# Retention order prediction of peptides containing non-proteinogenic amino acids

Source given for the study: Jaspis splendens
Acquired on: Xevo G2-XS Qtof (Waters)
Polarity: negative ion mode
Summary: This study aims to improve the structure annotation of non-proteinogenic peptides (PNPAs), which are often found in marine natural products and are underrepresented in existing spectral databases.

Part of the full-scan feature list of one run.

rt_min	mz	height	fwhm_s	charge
12.69	297.155	3.3e2	1	-
12.69	98.935	2.8e2	1	-
12.69	201.869	4.5e2	2	-
12.70	116.933	6.6e2	1	-
12.70	253.052	4.1e2	1	-
12.70	228.855	3.9e2	3	-
12.70	144.921	6.0e2	1	-
12.70	713.198	3.7e2	2	-
12.71	311.170	3.6e2	2	-
12.71	99.933	3.6e2	2	-
12.71	202.860	4.5e2	1	-
12.71	253.046	3.6e2	0	-
12.71	198.861	3.4e2	1	-
12.71	116.924	6.9e2	1	-
12.71	184.870	4.3e2	3	-
12.71	228.862	3.6e2	0	-
12.72	384.716	3.5e2	1	-
12.72	311.180	2.7e2	1	-
12.73	339.213	4.5e2	2	-
12.73	299.023	3.1e2	1	-
12.73	216.852	3.0e2	1	-
12.74	637.155	3.3e2	3	-
12.74	325.212	3.2e2	1	-
12.74	117.933	2.6e2	1	-
12.74	116.923	7.1e2	1	-
12.74	383.706	3.5e2	2	-
12.74	98.938	3.7e2	3	-
12.74	145.927	2.8e2	1	-
12.75	182.989	2.9e2	0	-
12.75	198.862	4.9e2	1	-
12.75	202.860	3.6e2	1	-
12.75	102.929	2.6e2	1	-
12.75	228.854	2.8e2	1	-
12.75	714.188	2.8e2	1	-
12.75	253.053	3.9e2	3	-
12.75	179.004	2.9e2	1	-
12.76	202.855	3.7e2	1	-
12.76	326.189	6.7e2	3	-
12.76	112.983	3.7e2	1	-
12.76	713.196	3.7e2	1	-
12.76	327.198	3.5e2	1	-
12.76	184.871	2.9e2	1	-
12.76	112.992	2.8e2	1	-
12.76	98.941	4.2e2	1	-
12.76	116.941	3.0e2	1	-
12.77	384.715	2.6e2	1	-
12.77	198.865	4.4e2	1	-
12.77	202.867	2.7e2	1	-
12.77	199.852	5.5e2	2	-
12.78	112.986	3.1e2	2	-
12.78	299.019	4.2e2	1	-
12.78	99.924	4.3e2	1	-
12.78	362.871	3.7e2	1	-
12.78	232.936	2.7e2	1	-
12.78	431.098	7.3e2	1	-
12.78	475.810	4.3e2	1	1
12.78	390.862	3.4e2	0	-
12.78	570.725	2.8e2	0	-
12.79	362.882	5.1e2	0	-
12.79	390.881	3.1e2	1	-
12.79	503.814	3.0e2	1	-
12.79	117.930	2.7e2	1	-
12.79	143.953	4.8e2	1	-
12.79	101.950	4.3e2	1	-
12.79	186.935	2.7e2	1	-
12.79	300.877	5.6e2	1	-
12.79	219.875	3.7e2	1	-
12.79	298.861	3.2e2	1	-
12.79	453.794	2.8e2	1	-
12.79	305.860	6.1e2	2	-
12.79	351.874	4.2e2	1	-
12.79	141.939	3.8e2	1	-
12.79	316.869	5.7e2	1	-
12.79	337.860	4.3e2	1	-
12.79	345.856	3.2e2	1	-
12.79	99.933	2.8e2	2	-
12.79	429.797	2.6e2	1	-
12.80	344.875	5.9e2	1	-
12.80	148.922	3.3e2	1	-
12.80	529.722	3.0e2	1	-
12.80	101.939	2.9e2	1	-
12.80	270.860	2.7e2	1	-
12.80	145.941	5.3e2	1	-
12.80	566.720	3.9e2	1	-
12.80	210.867	3.4e2	1	-
12.80	252.855	3.2e2	1	-
12.80	427.790	3.2e2	1	-
12.80	250.866	6.7e2	1	-
12.80	490.788	4.1e2	1	-
12.80	173.889	2.6e2	1	-
12.80	162.890	7.1e2	1	-
12.80	252.862	5.6e2	1	-
12.80	192.928	5.5e2	1	-
12.80	194.923	3.6e2	1	-
12.80	206.874	7.2e2	1	-
12.80	104.929	5.9e2	3	-
12.80	164.884	4.6e2	1	-
12.80	162.885	4.3e2	1	-
12.81	638.710	2.9e2	1	-
12.81	564.722	2.8e2	2	-
12.81	296.864	2.6e2	1	-
12.81	322.895	5.7e2	1	-
12.81	344.850	5.0e2	2	-
12.81	488.794	4.8e2	1	-
12.81	298.875	3.5e2	1	-
12.81	431.108	3.3e2	1	-
12.81	490.804	3.3e2	1	-
12.81	492.782	2.8e2	1	-
12.81	190.930	2.8e2	2	-
12.81	145.933	2.6e2	1	-
12.81	174.956	5.8e2	2	-
12.81	488.786	4.2e2	1	1
12.81	117.930	2.7e2	1	-
12.81	162.882	3.7e2	1	-
12.81	418.803	3.0e2	2	-
12.81	164.878	2.8e2	1	-
12.81	162.890	2.6e2	1	-
12.82	174.864	6.9e2	1	-
12.82	208.874	4.5e2	1	-
12.82	102.947	4.8e2	2	-
12.82	146.936	4.7e2	1	-
12.82	148.924	2.6e2	1	-
12.82	192.927	2.8e2	1	-
12.82	102.928	2.8e2	1	-
12.83	157.930	5.8e2	1	-
12.83	104.933	3.4e2	2	-
12.83	325.191	5.5e2	1	-
12.84	297.151	2.7e2	1	-
12.84	116.935	6.3e2	3	-
12.84	129.938	4.8e2	4	-
12.84	187.945	6.5e2	3	-
12.84	100.940	2.8e2	1	-
12.84	146.940	7.3e2	1	-
12.84	146.923	4.3e2	1	-
12.84	100.937	3.0e2	0	-
12.85	340.855	3.0e2	1	-
12.85	102.943	4.4e2	1	-
12.85	174.865	3.7e2	1	-
12.85	340.864	2.8e2	1	-
12.85	146.935	5.5e2	1	-
12.86	344.855	2.6e2	2	-
12.86	190.928	4.2e2	1	-
12.86	116.938	3.4e2	1	-
12.87	423.804	3.1e2	1	-
12.87	190.925	3.7e2	4	-
12.87	157.933	4.3e2	2	-
12.88	174.866	2.7e2	1	-
12.88	187.951	5.9e2	0	-
12.89	307.859	2.7e2	3	-
12.89	231.926	2.9e2	1	-
12.89	129.939	3.8e2	2	-
12.89	344.863	6.0e2	2	-
12.89	344.870	6.3e2	1	-
12.89	102.935	3.5e2	1	-
12.89	178.980	2.9e2	1	-
12.90	303.863	7.3e2	2	-
12.90	345.862	3.0e2	1	-
12.90	231.935	6.7e2	3	-
12.90	190.937	3.5e2	1	-
12.91	358.022	3.1e2	1	-
12.91	390.877	4.6e2	2	-
12.91	129.935	3.6e2	2	-
12.91	102.951	7.3e2	1	-
12.92	157.930	3.9e2	3	-
12.92	299.048	6.1e2	1	-
12.92	144.922	3.0e2	1	-
12.93	243.896	3.5e2	1	-
12.93	272.787	6.3e2	1	-
12.93	174.865	4.1e2	2	-
12.93	143.956	3.0e2	1	-
12.93	200.854	3.8e2	0	-
12.93	99.929	3.3e2	1	-
12.93	144.929	2.8e2	1	-
12.93	213.869	2.6e2	1	-
12.93	372.717	3.1e2	2	-
12.93	488.640	3.4e2	1	-
12.93	283.785	3.4e2	1	-
12.94	118.932	2.8e2	2	-
12.94	217.852	6.2e2	1	-
12.94	118.928	3.5e2	2	-
12.94	199.852	7.2e2	3	-
12.94	101.938	3.4e2	1	-
12.94	274.792	3.0e2	1	-
12.94	257.857	3.0e2	1	-
12.94	388.714	2.8e2	1	-
12.94	283.789	3.7e2	1	-
12.94	115.920	2.6e2	2	-
12.95	274.797	3.7e2	1	-
12.95	217.862	2.9e2	2	-
12.95	114.934	6.1e2	2	-
12.95	272.811	2.9e2	1	-
12.95	200.860	6.8e2	1	-
12.95	217.858	3.8e2	1	-
12.95	217.847	3.1e2	1	-
12.95	99.930	2.9e2	1	-
12.95	172.866	4.7e2	1	-
12.95	146.940	4.4e2	1	-
12.95	129.934	4.1e2	0	-
12.96	102.950	4.3e2	1	-
12.96	317.771	2.6e2	1	-
